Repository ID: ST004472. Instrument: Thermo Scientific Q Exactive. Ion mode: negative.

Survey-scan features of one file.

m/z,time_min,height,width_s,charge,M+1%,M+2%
568.361,2.98,9.6e5,5,-,-,-
578.346,2.98,6.5e6,5,1,32,-
599.319,2.98,2.6e6,5,-,-,-
582.377,3.00,2.8e7,5,1,31,-
554.346,3.00,2.0e7,5,1,28,5
480.309,3.00,7.5e6,6,1,25,4
452.278,3.00,4.0e6,5,1,24,4
500.278,3.00,3.7e6,5,1,27,-
464.301,3.00,9.4e5,6,1,29,24
558.333,3.00,6.0e6,7,1,30,33
530.301,3.00,4.3e6,6,1,26,29
578.302,3.00,3.4e6,6,1,29,28
584.356,3.00,2.2e6,5,1,28,7
556.324,3.00,1.5e6,5,1,25,-
524.299,3.00,1.4e6,6,1,29,19
604.324,3.00,1.1e6,5,1,34,8
73.029,3.02,1.0e6,52,-,-,-
204.066,3.04,1.2e6,23,-,-,-
407.170,3.04,6.8e6,12,-,-,-
179.038,3.05,1.1e6,59,-,-,-
159.056,3.06,1.2e6,25,-,-,-
172.040,3.06,3.0e6,23,-,-,-
258.055,3.06,9.8e5,9,-,-,-
224.067,3.07,2.0e6,9,1,10,-
134.047,3.08,9.6e5,44,-,-,-
197.808,3.12,2.6e6,5,-,-,-
195.811,3.12,2.0e6,5,-,-,-
199.805,3.12,1.3e6,6,-,-,-
160.842,3.12,1.1e6,3,-,-,-
162.839,3.12,1.1e6,3,-,-,-
141.017,3.13,1.9e6,41,-,-,-
85.999,3.16,2.0e6,38,-,-,-
840.575,3.24,2.3e6,35,1,51,-
864.575,3.24,1.2e6,35,-,-,-
816.575,3.24,9.4e5,36,-,-,-
95.025,3.29,9.6e5,14,-,-,-
406.167,3.30,3.9e7,7,1,27,3
119.017,3.30,2.9e6,46,-,-,-
406.167,3.57,3.0e7,8,1,27,4
94.980,3.62,2.9e6,51,-,-,-
